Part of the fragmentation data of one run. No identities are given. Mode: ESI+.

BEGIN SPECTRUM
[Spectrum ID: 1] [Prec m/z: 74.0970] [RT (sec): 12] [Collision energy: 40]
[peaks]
74.097 <100>
57.071 <1>
56.050 <1>
END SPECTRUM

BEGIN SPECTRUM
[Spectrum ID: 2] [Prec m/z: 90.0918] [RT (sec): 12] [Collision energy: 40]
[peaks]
90.092 <49>
72.081 <100>
70.066 <9>
57.058 <3>
55.055 <3>
END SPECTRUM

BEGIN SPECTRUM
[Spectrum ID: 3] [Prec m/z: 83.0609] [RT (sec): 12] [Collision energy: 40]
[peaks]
83.061 <100>
69.812 <72>
53.178 <60>
50.173 <64>
END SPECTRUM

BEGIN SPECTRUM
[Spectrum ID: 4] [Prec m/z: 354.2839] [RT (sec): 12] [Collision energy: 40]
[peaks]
222.162 <65>
208.103 <61>
111.916 <54>
103.076 <100>
96.128 <57>
END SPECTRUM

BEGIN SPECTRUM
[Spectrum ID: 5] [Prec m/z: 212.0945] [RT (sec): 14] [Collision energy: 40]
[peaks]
212.095 <100>
186.932 <14>
175.718 <14>
175.681 <13>
115.403 <16>
109.265 <12>
85.909 <16>
81.590 <14>
70.484 <12>
END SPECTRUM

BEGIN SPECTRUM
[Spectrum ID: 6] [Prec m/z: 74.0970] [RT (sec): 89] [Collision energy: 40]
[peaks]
74.097 <100>
52.490 <2>
END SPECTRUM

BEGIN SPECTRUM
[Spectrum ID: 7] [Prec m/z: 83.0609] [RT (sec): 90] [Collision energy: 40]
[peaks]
64.603 <89>
58.164 <100>
END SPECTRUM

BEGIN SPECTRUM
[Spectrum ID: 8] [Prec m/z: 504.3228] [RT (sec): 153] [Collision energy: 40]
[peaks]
504.326 <59>
487.295 <100>
375.171 <99>
220.840 <52>
174.128 <59>
END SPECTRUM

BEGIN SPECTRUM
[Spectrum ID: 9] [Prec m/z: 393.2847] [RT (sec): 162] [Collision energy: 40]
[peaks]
393.288 <8>
376.258 <100>
279.255 <14>
270.881 <6>
215.938 <68>
135.922 <6>
111.899 <6>
57.071 <20>
END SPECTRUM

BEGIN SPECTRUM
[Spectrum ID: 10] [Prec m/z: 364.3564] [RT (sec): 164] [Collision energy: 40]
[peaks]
364.357 <100>
226.195 <38>
157.085 <46>
112.046 <35>
65.892 <38>
END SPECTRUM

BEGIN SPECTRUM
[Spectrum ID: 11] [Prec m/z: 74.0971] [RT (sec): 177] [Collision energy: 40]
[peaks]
74.097 <100>
52.049 <2>
51.309 <3>
END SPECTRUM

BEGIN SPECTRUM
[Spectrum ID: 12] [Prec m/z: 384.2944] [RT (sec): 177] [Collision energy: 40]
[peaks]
381.423 <12>
367.268 <43>
342.407 <12>
216.056 <100>
216.030 <25>
186.936 <15>
67.963 <10>
59.050 <41>
END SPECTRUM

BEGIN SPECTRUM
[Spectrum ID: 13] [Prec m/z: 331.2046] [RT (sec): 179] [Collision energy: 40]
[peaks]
301.170 <82>
270.727 <34>
210.185 <73>
186.937 <32>
171.104 <38>
158.097 <100>
END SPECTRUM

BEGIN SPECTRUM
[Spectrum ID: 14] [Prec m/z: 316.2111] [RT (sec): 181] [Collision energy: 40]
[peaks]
316.211 <100>
303.548 <92>
174.327 <41>
102.091 <53>
END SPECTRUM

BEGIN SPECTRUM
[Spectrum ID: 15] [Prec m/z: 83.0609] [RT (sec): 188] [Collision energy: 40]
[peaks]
76.741 <66>
69.814 <100>
65.321 <80>
64.291 <88>
59.888 <71>
56.040 <85>
53.658 <86>
END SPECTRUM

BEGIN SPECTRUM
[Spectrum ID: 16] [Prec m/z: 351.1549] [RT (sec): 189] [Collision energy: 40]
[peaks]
351.155 <100>
226.193 <60>
186.053 <50>
82.061 <56>
END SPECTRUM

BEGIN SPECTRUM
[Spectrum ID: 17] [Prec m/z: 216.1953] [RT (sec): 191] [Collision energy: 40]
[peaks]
163.148 <100>
81.070 <77>
67.548 <64>
62.660 <84>
54.866 <59>
54.242 <51>
53.778 <51>
END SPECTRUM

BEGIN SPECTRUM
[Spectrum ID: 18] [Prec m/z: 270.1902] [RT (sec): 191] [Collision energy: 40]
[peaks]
216.727 <100>
105.781 <11>
83.333 <10>
59.204 <12>
55.785 <10>
END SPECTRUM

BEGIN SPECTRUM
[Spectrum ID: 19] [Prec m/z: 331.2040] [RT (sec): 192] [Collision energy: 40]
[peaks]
301.171 <100>
252.737 <81>
171.104 <89>
130.859 <71>
108.063 <65>
END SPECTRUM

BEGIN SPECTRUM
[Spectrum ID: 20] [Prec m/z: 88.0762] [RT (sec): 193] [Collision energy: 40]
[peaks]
88.076 <100>
82.320 <14>
70.066 <45>
61.547 <12>
56.550 <12>
52.620 <13>
END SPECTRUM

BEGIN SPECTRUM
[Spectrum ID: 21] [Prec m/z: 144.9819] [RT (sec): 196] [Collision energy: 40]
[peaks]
121.966 <100>
88.022 <55>
76.028 <29>
63.016 <28>
62.930 <78>
END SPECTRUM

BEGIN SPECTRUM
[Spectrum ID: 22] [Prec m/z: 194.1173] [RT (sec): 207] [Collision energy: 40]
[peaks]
194.118 <7>
166.159 <2>
137.885 <2>
135.117 <4>
114.919 <2>
107.050 <100>
95.050 <3>
88.076 <40>
END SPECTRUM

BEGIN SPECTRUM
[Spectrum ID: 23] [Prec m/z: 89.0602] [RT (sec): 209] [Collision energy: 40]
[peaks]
72.081 <100>
69.813 <82>
56.192 <74>
55.152 <82>
END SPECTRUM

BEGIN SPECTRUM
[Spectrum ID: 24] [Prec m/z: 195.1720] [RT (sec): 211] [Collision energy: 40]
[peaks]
151.096 <5>
133.086 <29>
107.071 <4>
89.060 <100>
END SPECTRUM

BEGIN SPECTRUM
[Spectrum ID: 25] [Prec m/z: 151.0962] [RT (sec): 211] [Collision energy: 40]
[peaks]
130.909 <96>
116.541 <99>
89.061 <100>
87.215 <92>
55.402 <84>
END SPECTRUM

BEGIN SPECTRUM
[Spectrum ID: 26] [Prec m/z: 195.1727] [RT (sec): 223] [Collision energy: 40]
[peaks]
133.086 <22>
107.071 <6>
89.060 <100>
END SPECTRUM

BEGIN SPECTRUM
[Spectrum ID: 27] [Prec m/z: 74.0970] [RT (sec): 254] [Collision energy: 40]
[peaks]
74.097 <100>
66.152 <3>
END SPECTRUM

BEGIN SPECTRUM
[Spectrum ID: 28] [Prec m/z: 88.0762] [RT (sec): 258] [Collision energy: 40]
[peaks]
74.494 <2>
72.082 <3>
72.045 <100>
67.770 <2>
56.549 <2>
52.349 <2>
END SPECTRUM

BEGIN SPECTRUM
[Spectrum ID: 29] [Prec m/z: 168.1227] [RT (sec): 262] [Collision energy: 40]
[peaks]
162.804 <78>
157.073 <100>
149.160 <81>
97.102 <79>
81.033 <84>
END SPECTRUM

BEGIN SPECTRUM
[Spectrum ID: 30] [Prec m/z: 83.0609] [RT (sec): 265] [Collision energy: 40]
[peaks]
81.130 <100>
51.941 <87>
END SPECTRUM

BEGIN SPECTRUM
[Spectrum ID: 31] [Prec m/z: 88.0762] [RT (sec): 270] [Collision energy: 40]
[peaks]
88.076 <100>
75.840 <4>
71.771 <3>
70.066 <42>
END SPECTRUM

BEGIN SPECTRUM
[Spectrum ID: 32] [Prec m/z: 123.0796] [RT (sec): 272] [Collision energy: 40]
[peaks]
96.045 <24>
80.050 <100>
78.034 <6>
END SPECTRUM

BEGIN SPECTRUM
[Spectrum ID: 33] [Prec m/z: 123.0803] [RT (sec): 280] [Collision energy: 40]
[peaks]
116.553 <9>
96.045 <25>
82.336 <9>
80.050 <100>
75.674 <8>
74.651 <9>
70.709 <7>
END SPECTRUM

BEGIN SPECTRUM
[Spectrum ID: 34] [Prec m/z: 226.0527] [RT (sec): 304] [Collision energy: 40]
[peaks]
226.053 <100>
218.886 <28>
218.861 <50>
180.047 <24>
122.060 <48>
95.050 <18>
87.045 <13>
58.996 <21>
END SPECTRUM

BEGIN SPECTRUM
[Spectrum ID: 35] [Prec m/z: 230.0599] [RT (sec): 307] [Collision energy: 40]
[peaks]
230.060 <87>
218.755 <100>
170.874 <24>
123.057 <51>
118.136 <19>
95.049 <23>
61.002 <21>
END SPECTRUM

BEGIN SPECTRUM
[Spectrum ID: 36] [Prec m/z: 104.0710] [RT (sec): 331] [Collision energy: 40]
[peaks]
56.551 <100>
END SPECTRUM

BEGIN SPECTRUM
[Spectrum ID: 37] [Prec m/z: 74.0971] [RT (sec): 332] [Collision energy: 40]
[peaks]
74.097 <100>
61.220 <3>
59.177 <3>
58.077 <3>
56.050 <3>
END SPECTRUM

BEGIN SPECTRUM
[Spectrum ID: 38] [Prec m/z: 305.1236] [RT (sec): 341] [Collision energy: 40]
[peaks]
305.123 <48>
261.133 <21>
247.218 <18>
217.145 <100>
196.790 <19>
112.087 <27>
END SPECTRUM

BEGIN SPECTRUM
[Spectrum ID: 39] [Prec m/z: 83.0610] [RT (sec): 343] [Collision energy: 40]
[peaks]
65.892 <89>
61.389 <100>
61.219 <96>
56.584 <86>
END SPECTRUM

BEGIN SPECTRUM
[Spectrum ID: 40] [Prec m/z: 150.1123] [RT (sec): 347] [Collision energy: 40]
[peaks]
83.863 <100>
51.938 <99>
END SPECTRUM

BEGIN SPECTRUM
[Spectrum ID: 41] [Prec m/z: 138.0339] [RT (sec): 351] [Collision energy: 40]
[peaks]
138.034 <14>
108.010 <4>
91.026 <100>
90.000 <4>
65.927 <2>
62.015 <3>
61.002 <16>
END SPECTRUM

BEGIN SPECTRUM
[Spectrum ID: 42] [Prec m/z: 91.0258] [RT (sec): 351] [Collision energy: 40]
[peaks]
91.026 <100>
66.031 <17>
62.015 <23>
61.003 <29>
END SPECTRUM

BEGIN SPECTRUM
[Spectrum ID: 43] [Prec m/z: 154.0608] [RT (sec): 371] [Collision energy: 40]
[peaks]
57.610 <100>
END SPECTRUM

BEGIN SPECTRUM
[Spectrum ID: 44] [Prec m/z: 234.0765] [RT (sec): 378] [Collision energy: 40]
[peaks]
234.077 <93>
231.709 <28>
218.663 <66>
218.638 <100>
186.942 <31>
169.451 <28>
144.993 <63>
117.714 <27>
115.404 <35>
END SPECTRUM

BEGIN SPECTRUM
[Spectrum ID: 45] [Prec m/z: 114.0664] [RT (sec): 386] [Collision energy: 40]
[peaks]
114.066 <100>
105.789 <21>
102.337 <19>
90.758 <17>
81.966 <18>
77.707 <19>
54.590 <20>
54.212 <21>
END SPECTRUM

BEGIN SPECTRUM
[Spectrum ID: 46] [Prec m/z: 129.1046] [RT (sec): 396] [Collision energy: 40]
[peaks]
129.105 <100>
111.081 <40>
101.070 <5>
100.094 <9>
98.078 <8>
96.096 <2>
END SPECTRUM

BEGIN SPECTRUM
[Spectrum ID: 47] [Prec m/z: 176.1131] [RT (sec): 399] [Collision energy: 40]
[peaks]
176.113 <6>
158.089 <2>
140.080 <3>
129.105 <100>
112.109 <1>
111.081 <17>
101.069 <3>
100.094 <3>
END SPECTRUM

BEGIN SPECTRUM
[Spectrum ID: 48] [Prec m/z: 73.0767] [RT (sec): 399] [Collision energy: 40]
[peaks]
73.077 <32>
65.562 <6>
63.529 <6>
62.659 <6>
56.550 <6>
56.050 <100>
54.517 <6>
END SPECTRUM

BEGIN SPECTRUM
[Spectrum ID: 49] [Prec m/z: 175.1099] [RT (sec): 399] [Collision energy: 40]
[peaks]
128.101 <100>
110.078 <32>
78.268 <20>
77.261 <19>
72.082 <19>
63.210 <19>
53.450 <18>
51.292 <19>
END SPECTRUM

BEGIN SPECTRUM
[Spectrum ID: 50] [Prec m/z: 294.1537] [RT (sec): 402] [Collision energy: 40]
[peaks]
276.143 <100>
258.133 <65>
221.117 <70>
74.085 <34>
70.923 <41>
56.962 <32>
END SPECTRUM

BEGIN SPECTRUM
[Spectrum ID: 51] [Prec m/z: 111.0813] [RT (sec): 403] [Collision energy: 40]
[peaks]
111.081 <100>
101.070 <30>
95.131 <6>
57.053 <15>
50.071 <6>
END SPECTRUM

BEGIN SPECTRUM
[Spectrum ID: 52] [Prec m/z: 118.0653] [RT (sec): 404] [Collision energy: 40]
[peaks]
111.060 <87>
100.769 <87>
89.241 <100>
80.835 <93>
51.293 <99>
50.235 <93>
END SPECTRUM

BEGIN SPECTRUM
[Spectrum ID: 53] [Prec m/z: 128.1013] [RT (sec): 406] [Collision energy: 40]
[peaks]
128.101 <100>
111.081 <7>
110.078 <49>
100.066 <6>
99.090 <8>
97.075 <6>
56.049 <7>
END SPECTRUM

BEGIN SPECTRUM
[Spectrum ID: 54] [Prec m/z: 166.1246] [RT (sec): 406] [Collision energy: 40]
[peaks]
129.816 <5>
121.533 <6>
120.081 <100>
103.055 <11>
85.278 <6>
54.230 <6>
END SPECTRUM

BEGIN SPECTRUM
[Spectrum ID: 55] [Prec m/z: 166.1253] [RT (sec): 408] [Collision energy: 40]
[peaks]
143.511 <7>
120.081 <100>
103.055 <14>
101.276 <7>
56.548 <9>
56.522 <7>
END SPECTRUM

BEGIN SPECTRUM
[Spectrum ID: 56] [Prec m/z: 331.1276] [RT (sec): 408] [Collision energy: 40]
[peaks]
279.259 <23>
220.872 <60>
166.086 <100>
120.081 <78>
77.029 <20>
END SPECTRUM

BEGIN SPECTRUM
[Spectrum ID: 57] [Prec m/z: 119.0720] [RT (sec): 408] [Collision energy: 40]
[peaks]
119.072 <21>
72.064 <100>
71.073 <6>
60.795 <6>
END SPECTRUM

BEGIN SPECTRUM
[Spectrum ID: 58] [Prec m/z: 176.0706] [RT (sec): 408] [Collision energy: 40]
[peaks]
158.090 <2>
140.079 <3>
129.105 <100>
114.073 <1>
111.081 <17>
101.070 <1>
100.094 <3>
98.078 <2>
85.075 <2>
END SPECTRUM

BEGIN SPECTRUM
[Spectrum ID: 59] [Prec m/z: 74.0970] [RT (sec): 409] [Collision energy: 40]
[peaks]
74.097 <100>
52.133 <3>
51.852 <3>
51.275 <3>
END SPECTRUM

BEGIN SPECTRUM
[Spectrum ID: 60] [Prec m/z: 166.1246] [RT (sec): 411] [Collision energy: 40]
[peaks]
153.470 <12>
120.081 <100>
103.054 <15>
66.496 <11>
66.410 <10>
63.949 <10>
62.660 <10>
54.206 <10>
END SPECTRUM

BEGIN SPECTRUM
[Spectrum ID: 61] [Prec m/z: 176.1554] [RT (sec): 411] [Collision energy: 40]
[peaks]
158.090 <2>
157.084 <1>
140.079 <3>
132.091 <1>
129.105 <100>
111.081 <18>
100.094 <3>
98.078 <2>
85.075 <3>
END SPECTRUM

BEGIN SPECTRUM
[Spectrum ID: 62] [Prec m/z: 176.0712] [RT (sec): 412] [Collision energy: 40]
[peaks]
158.090 <2>
140.079 <3>
129.105 <100>
114.073 <1>
111.081 <18>
101.070 <1>
100.094 <3>
98.078 <2>
85.075 <2>
END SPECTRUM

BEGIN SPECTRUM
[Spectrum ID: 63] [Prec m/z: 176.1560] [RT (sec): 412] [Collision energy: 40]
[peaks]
129.105 <100>
111.081 <22>
100.094 <4>
98.078 <3>
85.075 <2>
62.075 <1>
57.053 <1>
END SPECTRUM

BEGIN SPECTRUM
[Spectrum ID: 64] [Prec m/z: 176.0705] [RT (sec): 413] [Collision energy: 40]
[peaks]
158.090 <2>
140.079 <3>
129.105 <100>
114.073 <1>
111.081 <19>
101.070 <2>
100.094 <3>
98.078 <2>
85.075 <2>
END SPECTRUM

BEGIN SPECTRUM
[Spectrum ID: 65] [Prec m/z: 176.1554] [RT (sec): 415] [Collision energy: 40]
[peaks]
140.079 <3>
129.105 <100>
114.073 <2>
111.081 <19>
101.070 <2>
100.093 <2>
98.078 <2>
85.075 <2>
END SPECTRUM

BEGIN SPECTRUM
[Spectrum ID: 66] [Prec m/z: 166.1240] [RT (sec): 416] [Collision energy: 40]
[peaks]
120.081 <100>
115.402 <13>
103.055 <20>
62.657 <10>
55.130 <9>
END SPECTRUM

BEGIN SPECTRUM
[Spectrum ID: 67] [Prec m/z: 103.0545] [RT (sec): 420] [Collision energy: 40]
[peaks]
96.239 <83>
96.218 <97>
89.566 <100>
81.296 <86>
72.751 <95>
58.995 <98>
53.765 <97>
END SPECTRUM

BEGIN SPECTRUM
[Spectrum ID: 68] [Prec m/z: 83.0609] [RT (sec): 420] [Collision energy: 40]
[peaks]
75.084 <88>
73.099 <88>
67.938 <96>
64.982 <80>
64.950 <78>
54.908 <100>
54.032 <80>
END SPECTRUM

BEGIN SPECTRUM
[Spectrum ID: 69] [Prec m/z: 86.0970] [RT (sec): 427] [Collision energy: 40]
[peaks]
69.813 <88>
69.685 <91>
62.657 <88>
62.430 <100>
61.482 <83>
58.144 <94>
51.355 <80>
END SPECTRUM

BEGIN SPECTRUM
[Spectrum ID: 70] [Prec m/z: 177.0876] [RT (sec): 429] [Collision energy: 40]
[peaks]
132.095 <100>
102.072 <75>
81.913 <54>
64.913 <54>
END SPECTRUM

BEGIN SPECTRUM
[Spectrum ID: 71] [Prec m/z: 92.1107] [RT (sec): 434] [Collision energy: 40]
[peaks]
92.111 <100>
76.958 <12>
74.087 <15>
56.013 <33>
END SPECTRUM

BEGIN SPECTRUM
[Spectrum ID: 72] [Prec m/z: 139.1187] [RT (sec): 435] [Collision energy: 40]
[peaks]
119.229 <7>
116.195 <8>
112.861 <7>
101.395 <8>
92.111 <100>
91.853 <8>
78.268 <9>
78.263 <7>
77.523 <7>
51.379 <7>
END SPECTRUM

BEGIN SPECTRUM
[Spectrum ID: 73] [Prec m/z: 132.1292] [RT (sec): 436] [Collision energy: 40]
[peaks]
116.748 <2>
86.097 <100>
63.069 <2>
51.172 <1>
END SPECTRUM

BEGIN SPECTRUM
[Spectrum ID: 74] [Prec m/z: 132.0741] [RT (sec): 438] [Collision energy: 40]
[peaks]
86.097 <100>
81.105 <1>
81.099 <3>
END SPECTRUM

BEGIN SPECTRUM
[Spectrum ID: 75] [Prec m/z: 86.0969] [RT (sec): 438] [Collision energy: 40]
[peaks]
75.338 <100>
68.964 <95>
END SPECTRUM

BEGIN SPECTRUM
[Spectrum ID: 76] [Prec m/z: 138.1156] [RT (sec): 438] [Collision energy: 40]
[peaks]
115.410 <6>
112.701 <5>
95.392 <5>
94.676 <5>
92.111 <13>
91.107 <100>
85.460 <5>
69.815 <6>
END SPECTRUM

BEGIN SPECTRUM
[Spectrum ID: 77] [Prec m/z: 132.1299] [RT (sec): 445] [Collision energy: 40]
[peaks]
125.253 <2>
86.097 <100>
52.561 <2>
52.303 <2>
END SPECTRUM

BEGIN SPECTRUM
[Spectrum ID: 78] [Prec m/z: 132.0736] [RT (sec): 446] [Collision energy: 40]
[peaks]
86.097 <100>
81.099 <2>
END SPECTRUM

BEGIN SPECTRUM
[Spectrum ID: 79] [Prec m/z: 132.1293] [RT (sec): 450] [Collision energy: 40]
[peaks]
115.608 <1>
115.403 <2>
104.208 <2>
86.097 <100>
78.265 <2>
76.028 <2>
59.285 <2>
55.957 <2>
END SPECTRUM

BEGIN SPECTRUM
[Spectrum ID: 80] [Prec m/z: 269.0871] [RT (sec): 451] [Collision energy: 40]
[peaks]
217.418 <100>
137.046 <74>
100.534 <15>
98.205 <15>
88.357 <22>
71.441 <15>
69.813 <15>
61.137 <14>
56.550 <18>
56.005 <16>
50.755 <18>
END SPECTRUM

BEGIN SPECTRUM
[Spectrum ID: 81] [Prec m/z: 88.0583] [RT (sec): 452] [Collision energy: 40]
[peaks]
88.058 <100>
59.060 <75>
56.365 <41>
END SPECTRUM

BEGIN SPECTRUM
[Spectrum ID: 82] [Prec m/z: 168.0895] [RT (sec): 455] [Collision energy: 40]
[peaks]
136.064 <47>
133.845 <45>
130.163 <31>
121.081 <54>
89.055 <100>
82.116 <29>
71.066 <29>
END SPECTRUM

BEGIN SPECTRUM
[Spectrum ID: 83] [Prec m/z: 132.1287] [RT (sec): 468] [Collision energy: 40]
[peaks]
86.097 <100>
73.899 <1>
69.071 <18>
END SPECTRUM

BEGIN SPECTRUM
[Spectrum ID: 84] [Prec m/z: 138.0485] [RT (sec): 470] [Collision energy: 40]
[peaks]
138.048 <25>
109.051 <3>
92.111 <12>
91.107 <100>
91.040 <46>
89.043 <7>
89.025 <4>
75.013 <3>
74.087 <4>
73.084 <17>
63.018 <34>
61.003 <5>
60.044 <3>
57.053 <4>
END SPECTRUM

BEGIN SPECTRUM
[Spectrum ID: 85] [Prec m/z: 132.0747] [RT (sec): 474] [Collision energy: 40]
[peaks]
86.097 <100>
81.102 <1>
69.071 <15>
END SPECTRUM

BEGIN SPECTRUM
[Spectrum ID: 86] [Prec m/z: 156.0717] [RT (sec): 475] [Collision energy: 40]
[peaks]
156.072 <16>
138.048 <58>
109.064 <88>
107.066 <19>
91.040 <9>
78.068 <5>
77.028 <6>
63.018 <59>
60.057 <100>
END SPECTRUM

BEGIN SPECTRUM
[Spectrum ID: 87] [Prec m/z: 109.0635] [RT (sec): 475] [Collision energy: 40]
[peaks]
81.262 <4>
65.654 <4>
63.018 <100>
62.658 <4>
60.057 <44>
56.550 <4>
54.379 <4>
51.310 <4>
END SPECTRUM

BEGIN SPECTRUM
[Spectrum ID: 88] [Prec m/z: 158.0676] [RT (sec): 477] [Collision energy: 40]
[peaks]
140.044 <46>
116.036 <18>
111.059 <62>
65.014 <51>
60.057 <100>
58.066 <62>
END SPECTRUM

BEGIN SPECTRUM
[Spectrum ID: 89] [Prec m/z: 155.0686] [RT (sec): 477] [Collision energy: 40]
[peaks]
138.048 <38>
137.045 <90>
133.846 <10>
109.063 <12>
108.067 <29>
108.060 <95>
106.062 <30>
102.987 <11>
63.018 <94>
62.015 <36>
60.057 <40>
59.060 <61>
59.054 <100>
END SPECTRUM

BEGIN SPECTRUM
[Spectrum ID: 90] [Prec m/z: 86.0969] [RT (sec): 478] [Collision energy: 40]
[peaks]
78.267 <4>
70.066 <100>
55.368 <3>
53.418 <3>
END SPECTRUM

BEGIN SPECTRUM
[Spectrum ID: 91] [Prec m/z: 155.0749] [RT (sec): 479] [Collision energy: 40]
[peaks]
138.048 <33>
137.045 <95>
133.847 <11>
109.064 <21>
108.067 <44>
108.060 <90>
106.069 <13>
106.062 <23>
63.018 <90>
62.015 <34>
60.057 <54>
59.060 <67>
59.057 <13>
59.054 <100>
END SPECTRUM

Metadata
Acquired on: Thermo Q Exactive Orbitrap
Run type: medium control
Material: DMEM with 10% fetal bovine serum
Sample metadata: group: +DON; chromatography: HILIC; SeQuant ZIC-pHILIC 5um polymer, 150x2.1mm
Dataset: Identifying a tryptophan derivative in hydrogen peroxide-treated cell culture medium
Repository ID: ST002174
